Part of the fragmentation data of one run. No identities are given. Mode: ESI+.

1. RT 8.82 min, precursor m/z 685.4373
131.0716=15
209.1106=17
244.2271=13
278.8680=20
279.1205=21
323.1051=14
335.1759=18
353.2323=14
358.2990=16
361.2319=17
375.2010=15
375.3252=14
421.3254=14
459.0652=15
496.2541=13
525.3002=17
683.3938=24
685.4313=100

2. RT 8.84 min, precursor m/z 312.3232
85.1013=28
95.0483=33
97.0966=29
113.0597=29
133.1037=36
142.1189=29
144.1309=33
145.1027=26
163.0634=38
211.0903=33
219.0909=27
237.0161=25
255.1625=26
256.2542=27
264.8640=36
275.0599=28
310.3097=50
312.3232=100

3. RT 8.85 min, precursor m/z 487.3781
73.9959=30
110.1038=28
158.9645=31
163.0786=24
165.1617=26
218.9937=27
265.0751=26
333.2811=24
334.1574=25
375.2263=24
384.1616=31
401.2705=24
483.5643=25
484.3700=25
485.2833=25
485.3482=33
485.3972=34
487.3722=100

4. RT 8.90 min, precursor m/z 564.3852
105.0674=28
133.0210=26
144.9257=26
155.0274=28
217.1032=45
226.9525=66
240.1278=28
258.1286=40
265.1109=28
320.2194=29
347.2102=27
392.2391=55
393.2347=35
427.7698=35
504.3621=100
505.3736=58
561.3636=39
561.4458=43

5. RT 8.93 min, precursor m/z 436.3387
119.0849=82
123.1214=93
149.0931=98
175.1039=87
178.1192=87
184.8806=85
187.0799=78
194.0112=80
254.2420=83
294.1054=88
304.2711=82
348.3607=90
349.1895=88
361.3059=90
375.2542=98
377.2611=90
378.7206=83
433.2903=100

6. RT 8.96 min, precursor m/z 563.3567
179.0682=25
197.0772=100
226.9480=33
249.1899=18
265.1011=13
391.2123=15
452.2296=16
503.2563=16
503.3281=25
504.2553=16
505.3528=15
543.4258=16
560.3939=35
560.4270=15
561.3234=14
561.4076=20
561.4520=20
563.3579=94

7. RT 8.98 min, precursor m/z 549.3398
119.0527=15
158.9700=16
165.0516=37
183.0633=44
201.0743=26
205.1190=16
225.0742=19
294.1684=17
318.1640=17
376.1787=16
434.2526=22
435.2680=22
437.2081=32
489.3181=79
546.3672=42
547.3789=38
547.4224=30
549.3394=100

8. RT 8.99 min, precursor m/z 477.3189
110.1146=14
116.0508=19
153.0516=24
163.1426=14
165.0497=15
204.1055=15
205.0535=15
306.1732=14
349.0854=14
352.2310=15
365.1905=70
415.2782=18
415.3708=21
419.2707=19
475.2950=15
475.3577=37
475.7934=14
477.3160=100

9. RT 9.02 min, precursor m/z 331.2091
54.9647=26
99.0520=21
145.0981=16
149.0176=16
149.1270=14
185.1194=25
189.1571=15
196.1208=15
209.0914=16
221.0665=16
223.0417=17
223.2320=17
225.0467=18
245.0314=19
259.0627=23
272.1631=16
329.1893=22
331.2061=100

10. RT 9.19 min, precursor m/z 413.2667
106.0693=14
123.0772=22
157.0984=16
158.1520=14
172.0099=15
189.0139=100
191.0177=17
207.0256=18
209.7753=14
222.0443=14
268.3059=14
301.1381=94
303.9344=16
311.1629=17
398.3702=15
410.4666=17
411.1860=16
411.3329=19

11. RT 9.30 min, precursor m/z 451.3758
114.0939=39
128.0975=24
149.1318=23
153.0534=33
182.9997=21
207.1365=24
208.0538=22
209.0742=25
237.1175=25
301.1438=30
324.1486=21
331.2281=23
335.1761=27
413.2644=35
448.2974=30
449.2697=47
449.3276=27
451.3745=100

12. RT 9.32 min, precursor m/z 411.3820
109.0972=100
110.1018=33
123.0438=36
125.1144=32
158.1501=60
163.0735=36
163.1447=35
169.0881=39
181.0821=32
279.1583=34
289.2033=33
295.1466=33
301.1400=44
358.3300=35
363.3053=33
366.3999=40
394.2994=33
409.2134=44

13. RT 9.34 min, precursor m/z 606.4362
217.1218=18
235.1311=37
258.1477=58
276.1566=100
277.1603=28
304.1459=13
322.1568=37
323.1704=26
336.1769=40
337.1826=15
364.1678=20
434.2920=37
435.2945=19
494.3141=26
506.3503=16
603.4619=19
604.4636=19
606.4409=65

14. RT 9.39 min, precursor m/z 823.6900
117.0872=13
223.1280=5
226.9494=7
346.1795=5
359.2490=7
364.2511=6
377.1764=7
420.8652=6
438.5000=7
479.5470=7
483.3463=5
485.3899=7
486.0850=7
486.3542=100
487.3541=13
487.3997=6
488.3519=6
820.4916=7

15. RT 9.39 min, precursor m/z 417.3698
121.0650=48
122.0261=47
125.0568=49
127.0343=60
146.9765=56
193.0780=48
222.7447=48
229.1588=51
236.0981=44
249.1110=43
263.1569=86
293.1263=45
305.1429=43
331.1950=61
349.2264=52
373.2863=46
415.2427=65
417.3665=100

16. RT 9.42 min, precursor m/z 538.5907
99.0418=9
147.1089=8
191.1051=13
237.1116=10
238.1097=13
261.1504=8
270.3105=10
282.3144=15
284.2861=18
285.2949=18
371.1963=10
449.8846=8
520.5766=16
521.5721=22
535.3160=8
536.5795=28
536.6753=12
538.5879=100

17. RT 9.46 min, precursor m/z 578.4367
182.0884=7
226.9527=11
254.2865=8
284.2947=9
285.2932=9
306.1907=9
489.3866=7
509.3210=8
510.3163=8
514.4712=8
521.3105=8
564.2684=11
575.3606=9
575.3928=11
576.3399=11
576.4087=9
576.4758=9
578.4390=100

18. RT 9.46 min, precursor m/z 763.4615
133.0853=13
283.1214=15
293.1839=16
305.1920=15
323.1000=18
350.8802=14
352.8882=17
361.1623=14
425.3554=24
429.2612=14
429.3648=14
452.5179=14
703.4138=16
703.4528=19
760.4999=30
761.5181=40
761.8091=13
763.4632=100

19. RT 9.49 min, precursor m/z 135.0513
105.0429=25
106.0618=21
109.0790=23
119.0610=18
120.0788=39
121.0874=100

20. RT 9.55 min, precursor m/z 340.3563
95.0907=6
109.1010=13
121.1001=5
123.1213=5
130.1168=5
135.0047=6
136.0845=5
137.1313=5
150.1326=5
156.1369=5
193.9945=6
209.0715=9
209.1117=6
235.0840=5
270.3158=5
298.3048=5
338.3483=6
340.3544=100

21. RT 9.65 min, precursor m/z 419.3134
123.1170=11
137.0583=10
149.0232=100
149.1418=10
150.0252=17
170.0917=11
182.9193=12
228.1510=10
262.2250=10
277.1774=10
282.2303=11
359.2699=13
361.1511=10
361.2538=10
417.1950=10
417.2574=16
417.2953=30
417.3666=16

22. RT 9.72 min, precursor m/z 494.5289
149.1320=6
153.0905=4
158.9574=4
226.7790=4
236.1044=4
237.1116=4
240.2618=4
242.2481=6
242.2760=4
254.2820=6
270.3114=4
384.2066=9
479.5461=4
491.2832=5
491.3232=5
492.3263=5
492.5477=10
494.5277=100

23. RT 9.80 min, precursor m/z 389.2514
134.9332=7
149.0244=8
150.1181=7
152.0778=6
164.0668=6
194.0863=9
229.1170=8
251.1290=8
253.1010=7
290.9059=7
303.1718=8
329.2504=6
331.1827=6
332.2584=7
387.2350=26
387.2668=8
387.3879=8
389.2506=100

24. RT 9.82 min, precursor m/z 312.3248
68.0089=12
98.0113=13
109.0648=10
109.1022=12
111.1218=13
118.1164=11
130.1562=11
133.0972=13
152.9901=11
173.1296=10
180.1711=9
183.0571=9
198.1870=9
239.1611=8
255.1609=10
272.2957=9
295.0253=9
312.3239=100

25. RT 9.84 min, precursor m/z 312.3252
95.0488=15
111.1196=5
112.1205=14
124.1086=13
135.1161=11
141.0326=9
159.1109=11
182.1828=11
199.1349=10
205.2135=11
213.7514=5
215.0862=3
249.1463=10
253.1647=9
266.2874=8
267.2806=9
294.3156=13
312.3252=100

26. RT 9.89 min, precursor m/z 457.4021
117.0734=30
138.0977=28
149.0953=29
167.1038=32
169.1555=28
171.0559=35
207.0988=28
229.1023=27
241.0998=27
245.1310=30
277.1337=28
291.0783=28
355.1951=29
403.3188=29
415.2591=27
455.2410=30
455.3073=30
457.3987=100

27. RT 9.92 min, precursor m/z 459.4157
233.1562=16
239.1631=14
249.1078=27
261.1445=17
267.1237=14
329.1884=13
343.1772=16
347.1504=13
389.2478=19
392.2403=14
401.2692=14
403.2231=24
416.8611=14
432.4625=15
444.3894=15
457.2784=23
457.4145=34
459.4132=100

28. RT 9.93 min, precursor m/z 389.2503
138.9927=5
155.1090=5
167.0294=4
167.2095=5
191.0671=5
199.1455=4
203.1765=4
207.1362=4
247.2047=6
257.0518=4
289.1936=4
318.2047=4
318.2347=4
325.1923=4
333.1690=8
335.1811=4
387.2213=10
389.2493=100

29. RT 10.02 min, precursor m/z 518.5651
123.0468=4
160.0860=5
193.0869=4
223.0925=5
245.0815=4
270.3102=8
280.2274=5
360.2359=6
405.2201=5
407.2422=11
417.1377=5
443.3497=4
485.2738=5
501.3341=8
515.4387=11
516.3650=7
516.4459=13
518.5642=100

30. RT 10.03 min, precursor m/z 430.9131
137.1336=32
147.0756=34
151.1145=42
158.9627=100
159.9652=46
195.0549=32
226.9526=35
228.9511=34
231.0671=31
311.2998=34
319.1907=41
371.1813=32
375.2271=46
376.3112=37
428.3419=34
429.1702=36
429.2065=37
429.2843=85

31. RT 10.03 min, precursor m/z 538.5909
124.1186=7
128.0706=7
203.0263=6
233.1077=6
235.1206=7
254.2800=8
270.3228=10
282.3122=6
286.3096=9
469.3247=14
479.5298=9
521.5811=9
535.4011=13
535.5433=6
536.5735=18
536.5935=17
536.6092=10
538.5921=100

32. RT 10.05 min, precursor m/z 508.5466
119.0175=9
209.1176=9
256.2612=20
268.3073=12
281.0987=8
284.2920=10
351.1113=9
371.1567=9
397.2312=14
469.3258=37
470.3236=22
470.3614=10
490.5376=10
505.3323=29
505.5405=9
506.3385=37
506.5649=100
508.5455=72

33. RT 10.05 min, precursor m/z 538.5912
123.0838=21
177.0912=12
193.0477=11
200.9516=15
282.3145=21
286.3016=15
380.4422=12
469.3301=40
470.3210=17
475.3636=15
497.3572=12
520.5765=19
521.5903=12
535.3952=13
536.3308=13
536.6074=13
536.6183=25
538.5922=100

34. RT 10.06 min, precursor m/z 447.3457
113.0560=59
119.0808=33
149.0212=100
167.0350=37
180.1388=34
265.1503=38
305.2621=39
332.3096=40
336.2141=34
341.1883=33
349.1606=36
359.3157=50
379.2173=37
389.3143=39
445.2246=51
445.2849=99
445.3587=72
447.3459=76

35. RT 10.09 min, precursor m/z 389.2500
113.0600=10
123.1192=9
124.1194=7
137.1011=7
151.1073=7
163.1146=11
180.0690=8
200.0258=7
221.1082=7
235.1261=8
257.7865=8
273.1618=7
329.1798=7
331.2286=7
345.2953=7
373.2510=7
387.2357=30
389.2519=100

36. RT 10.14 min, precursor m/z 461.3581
104.9858=24
158.9584=25
165.0497=23
192.1142=26
199.1317=23
227.8624=23
265.1369=25
371.2398=24
373.3483=49
389.2602=31
399.3586=24
427.2595=23
443.3539=29
459.3226=47
459.3313=39
459.4143=46
459.4663=32
461.3648=100

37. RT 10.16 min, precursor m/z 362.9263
85.9003=20
90.9776=42
97.9972=20
158.9624=36
177.1061=20
206.9590=24
215.1355=22
226.9493=74
231.1732=20
251.1227=37
302.1573=24
303.1441=27
305.1745=21
360.2703=19
361.1375=33
361.2209=100
361.2697=95
361.3635=26

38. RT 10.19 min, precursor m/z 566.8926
123.0798=34
123.1215=21
158.9619=39
221.1503=24
226.9499=100
231.0920=20
240.0976=21
282.3216=30
302.0576=22
308.8546=24
323.2297=21
497.3704=20
563.3704=44
564.3765=39
564.4285=30
564.6255=41
565.3109=27
565.3684=39

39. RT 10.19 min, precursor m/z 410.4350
115.0648=30
123.0385=31
123.9513=35
125.0194=33
140.0983=32
141.0493=29
158.1533=78
171.1475=39
180.0614=33
195.1001=32
204.9970=29
277.2145=32
337.3539=32
338.3966=31
343.2136=33
390.2301=40
398.3596=33
410.4324=100

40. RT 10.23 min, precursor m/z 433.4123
123.0416=30
158.9643=54
179.0710=18
192.0723=19
213.0969=23
227.9549=22
262.1629=19
273.1717=23
319.1900=21
321.2414=19
329.1843=20
347.6617=22
361.2179=31
375.2609=19
388.2881=21
420.2441=19
431.2688=100
431.3519=47

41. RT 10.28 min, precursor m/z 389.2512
103.0514=7
133.0621=6
135.0072=7
138.1472=7
181.0854=6
188.1432=9
188.9741=6
329.1277=7
331.1860=6
331.2127=6
333.0207=7
333.2023=8
359.1040=7
375.3046=6
387.2022=6
387.2333=22
387.3025=12
389.2509=100

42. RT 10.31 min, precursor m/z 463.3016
171.1111=13
179.0693=21
181.0858=23
221.1118=20
242.2866=17
277.1416=13
291.2358=12
345.1890=12
393.2397=12
403.2126=15
403.2816=19
417.2285=12
433.2633=13
460.3596=12
461.2709=33
461.3174=26
461.3670=27
463.3051=100

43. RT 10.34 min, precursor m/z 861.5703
215.1229=13
226.9500=21
242.9215=9
292.9195=8
382.4088=9
453.2837=9
480.5454=23
481.5538=8
482.4689=9
483.3405=12
494.5659=100
495.5695=41
496.5698=9
733.4860=10
797.5261=9
858.5944=18
859.6562=9
861.5714=67

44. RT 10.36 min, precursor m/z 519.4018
137.1311=23
151.1515=20
158.9655=20
210.2153=23
223.1219=20
260.2557=21
270.3108=47
273.1193=20
332.2648=20
371.1664=24
372.2868=22
457.2950=21
474.3393=25
516.3441=36
517.3413=20
517.3906=33
517.4554=20
519.4010=100

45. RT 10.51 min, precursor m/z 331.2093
105.0696=7
107.0805=7
109.0979=6
123.0774=8
132.1732=6
135.0790=9
174.1285=9
202.8141=2
203.0268=5
240.2670=6
262.7703=6
271.1307=6
275.1503=5
276.1681=6
329.0919=8
329.1876=6
331.2070=100

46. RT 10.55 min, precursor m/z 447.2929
131.1616=6
133.0994=5
141.0894=5
158.9643=5
167.1097=5
188.9854=6
223.0901=5
234.1457=5
289.2319=5
333.2174=5
359.2583=9
359.2922=9
385.2058=8
387.2857=9
445.2760=20
445.3248=7
445.3634=14
447.2925=100

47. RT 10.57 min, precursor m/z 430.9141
109.1019=13
115.0730=13
123.0384=14
158.9619=97
179.1144=15
217.0811=14
219.1328=13
226.9465=100
227.9525=23
287.1668=15
297.0688=15
333.2385=14
362.1654=18
374.2218=16
376.1455=14
429.2849=33
429.3294=29
429.3782=20

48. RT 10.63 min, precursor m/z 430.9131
121.8859=52
127.0325=44
140.0417=47
158.9641=100
193.0953=49
226.9529=62
291.2257=50
295.1551=45
298.1649=50
301.1071=44
304.7617=52
307.1779=52
313.2071=57
375.1474=47
413.2847=48
429.1862=48
429.2878=66
429.3315=96

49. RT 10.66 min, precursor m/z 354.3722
98.0958=7
110.0917=8
112.1110=23
138.9976=8
139.1103=9
145.1391=9
154.1539=10
181.0827=10
222.1098=9
250.2057=9
294.1704=9
294.3189=8
298.3124=17
307.6693=9
336.3669=21
337.3647=8
352.2500=11
354.3729=100

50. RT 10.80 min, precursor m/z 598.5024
163.0736=53
181.0461=56
182.0530=57
203.0373=61
278.1517=53
286.3116=55
305.1703=55
333.1941=57
397.4286=66
489.4075=66
524.5043=61
527.4393=57
531.1024=55
539.3259=69
584.3803=61
595.3800=83
596.5203=77
598.5018=100

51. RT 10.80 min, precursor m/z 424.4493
111.0771=17
137.0977=19
137.1287=18
151.1425=25
163.1448=24
172.1658=93
173.1669=20
179.1057=23
195.1019=21
197.0695=22
237.1081=20
243.2430=18
251.1504=24
282.3164=20
333.1541=17
337.3651=33
396.4214=18
424.4473=100

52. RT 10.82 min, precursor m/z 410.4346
98.0676=13
109.1001=13
111.0811=11
120.0419=10
158.1516=34
167.1703=12
175.1111=12
193.1519=11
214.2187=21
237.1106=11
242.2408=17
279.1577=13
292.1889=10
308.3313=13
322.3369=11
368.3752=10
408.4095=21
410.4316=100

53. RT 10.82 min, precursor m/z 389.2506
135.0804=8
159.0269=6
209.1886=7
215.1227=7
216.0959=6
230.0899=7
235.1257=7
322.1296=6
329.1403=6
331.1945=8
333.2114=6
333.8439=5
345.2419=7
386.3367=7
387.2083=7
387.2335=18
387.2840=6
389.2469=100

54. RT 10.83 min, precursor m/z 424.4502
97.0945=24
109.0972=56
123.1142=25
172.1677=63
174.1694=23
194.0908=22
209.0706=23
233.1067=24
235.1319=32
252.2644=29
279.1211=29
358.1560=36
365.1886=26
369.2658=27
385.3789=22
404.3255=23
406.4373=27
424.4492=100

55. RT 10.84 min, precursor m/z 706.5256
151.1488=20
205.1931=17
226.9559=18
252.1771=21
263.0377=16
305.1675=22
363.2000=16
365.2892=17
369.2102=15
395.1591=16
403.3318=17
548.3979=16
594.3978=31
605.4791=22
671.3502=16
703.5149=22
704.4908=21
706.5236=100

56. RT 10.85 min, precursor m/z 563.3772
113.0558=18
249.1143=18
250.1804=18
251.1320=17
258.2884=17
351.3463=17
357.2317=18
362.2713=25
379.1661=18
447.3906=18
473.3913=18
510.5535=26
531.4547=17
545.5572=19
561.3312=40
561.3440=19
561.4092=21
563.3749=100

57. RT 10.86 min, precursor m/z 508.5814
136.1245=1
158.9680=1
209.1385=2
242.2832=2
251.0856=2
256.2965=2
270.3069=2
271.3246=2
290.1367=1
356.3570=1
379.1947=1
392.2422=2
396.4104=2
505.3292=8
505.4122=2
506.3412=4
506.5633=5
508.5818=100

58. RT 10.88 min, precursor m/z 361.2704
90.9760=40
90.9806=39
139.0708=56
158.9592=81
177.0828=55
219.1335=51
221.1179=44
236.1420=40
271.1476=50
287.1716=39
299.1695=40
303.1519=44
313.1940=52
358.2193=41
359.1956=47
359.2347=62
359.3729=45
361.2738=100

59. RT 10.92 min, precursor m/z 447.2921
105.0693=5
125.0946=5
149.0298=6
242.9144=5
250.0165=5
261.1492=6
321.1278=5
323.2284=5
357.2275=5
379.2045=5
389.0382=5
429.2937=5
431.4655=5
445.2518=11
445.2781=12
445.3448=24
445.3581=17
447.2905=100

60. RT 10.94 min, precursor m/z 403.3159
132.1019=44
147.0754=46
177.0633=47
189.0886=45
209.0741=51
219.1029=45
229.1014=66
255.1268=45
257.1696=41
291.1565=66
308.1331=46
313.1981=44
326.1906=40
335.2136=45
340.3640=40
347.1629=43
401.2948=77
403.3101=100

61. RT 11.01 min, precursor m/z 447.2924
93.0681=6
122.0987=6
123.0462=9
158.9598=8
178.9831=12
188.9835=7
193.0818=8
236.1327=6
385.3061=9
388.3280=6
391.3106=7
399.2404=8
403.2391=7
429.2915=9
445.2906=13
445.3172=18
445.3574=11
447.2902=100

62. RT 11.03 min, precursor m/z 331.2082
123.1082=6
134.9979=6
137.0988=7
155.0720=8
189.0835=8
191.0647=7
191.0922=5
209.0688=5
217.0753=5
240.9058=5
257.1160=5
260.1183=5
271.0812=5
273.1490=5
313.1712=5
329.1818=6
329.2612=6
331.2075=100

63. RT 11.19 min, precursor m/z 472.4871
95.0874=5
104.0113=4
117.0693=4
117.1059=4
133.0876=6
172.1122=7
199.1093=4
200.0287=7
219.0945=4
234.1910=4
280.3076=5
294.3138=6
298.3089=5
321.1069=4
363.2647=4
425.4536=4
458.3436=5
472.4864=100

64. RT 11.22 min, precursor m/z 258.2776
50.0426=52
98.1170=10
105.0683=100
113.0574=46
121.0997=58
143.0670=52
159.1124=36
178.9828=33
180.9828=39
202.0059=25
212.0975=30
256.2930=43

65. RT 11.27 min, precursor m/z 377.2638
123.0352=30
133.0989=32
142.9366=32
158.9623=33
161.1353=40
185.0815=31
191.1167=32
192.0837=33
221.1080=41
254.2133=45
268.1298=33
288.1555=35
315.1957=32
357.2314=34
361.1973=47
375.2393=79
375.3619=35
377.2585=100

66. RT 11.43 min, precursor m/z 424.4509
59.9788=11
92.9720=13
123.0947=12
163.0712=11
172.1676=34
173.1714=16
193.0848=16
206.1862=11
219.1353=12
228.2377=11
251.1285=11
253.1005=11
294.1698=10
363.2071=14
389.1205=11
421.2366=10
422.2542=12
424.4489=100

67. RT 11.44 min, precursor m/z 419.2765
148.9326=19
155.0667=16
191.1028=17
193.0892=16
195.0961=16
209.0741=30
236.1255=16
247.1637=29
273.1753=16
279.1785=30
293.1696=16
333.1398=16
359.1706=28
361.2168=17
416.4217=24
417.2388=37
417.2938=33
419.2737=100

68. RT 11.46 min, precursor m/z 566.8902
110.1040=9
158.9619=44
226.9480=100
227.9530=21
254.2802=9
268.3029=13
276.9384=10
282.3142=34
433.2823=11
459.3319=9
501.3853=13
510.5614=13
511.8374=9
548.5805=10
563.3812=24
564.3778=42
564.6398=13
565.3619=22

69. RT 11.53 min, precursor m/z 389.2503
103.9275=7
163.1570=6
179.0732=4
188.9812=4
223.0558=4
229.0947=4
236.0880=4
275.1253=5
287.1551=4
327.1788=4
329.1655=4
364.2649=5
371.1958=4
387.1924=7
387.2446=4
387.2604=5
387.3270=6
389.2484=100

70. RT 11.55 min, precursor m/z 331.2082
77.9456=2
117.0303=10
119.0846=8
121.0977=9
171.1259=10
183.0561=15
199.8959=4
227.2673=7
240.2660=6
273.1587=6
302.7552=7
331.2061=100

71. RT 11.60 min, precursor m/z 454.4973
197.0744=8
215.1239=7
226.2507=24
227.2547=10
227.8340=11
230.2417=11
252.9665=8
254.2798=13
258.2762=8
286.3044=7
288.0055=7
316.1914=7
324.8822=8
351.1467=7
385.2719=9
436.4814=37
438.4870=15
454.4949=100

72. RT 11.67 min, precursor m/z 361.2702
122.0945=35
123.0464=33
134.0953=34
158.9615=100
172.0676=27
219.0858=33
219.1683=25
226.9466=26
249.1492=35
251.0976=25
273.0807=27
295.1409=27
301.1362=30
303.1266=27
305.2096=30
313.1889=27
317.1250=36
359.2408=32

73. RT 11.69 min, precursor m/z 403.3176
123.0791=40
133.0918=35
139.1098=37
149.1325=48
191.1080=35
207.1330=36
263.2016=39
269.0770=40
271.2409=47
287.1423=37
317.2469=69
319.1900=35
331.2022=35
345.1613=37
347.2574=43
401.2452=60
401.2891=56
403.3121=100

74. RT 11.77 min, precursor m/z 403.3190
130.1558=27
179.0689=39
179.1009=27
195.0579=29
196.0599=30
215.1296=34
271.1402=29
279.1193=27
283.2644=27
287.1365=28
331.2079=29
345.2354=27
347.1749=28
349.1563=30
401.2109=37
401.2365=27
401.2784=36
403.3199=100

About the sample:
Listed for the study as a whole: Acropora, Porites
Mass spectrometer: maXis
Study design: Coral holobionts on remote reef islands were sampled along transects across the interface with competing algae or other corals. Samples A to E run from coral, through the interaction zone, into the competitor. The study tests how self versus non-self interactions change the coral metabolome.
Transect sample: D
Extract: 70% methanol
Material: coral or algae tissue disc
Method: maXis qTOF positive mode
Setting: Millennium island
Study: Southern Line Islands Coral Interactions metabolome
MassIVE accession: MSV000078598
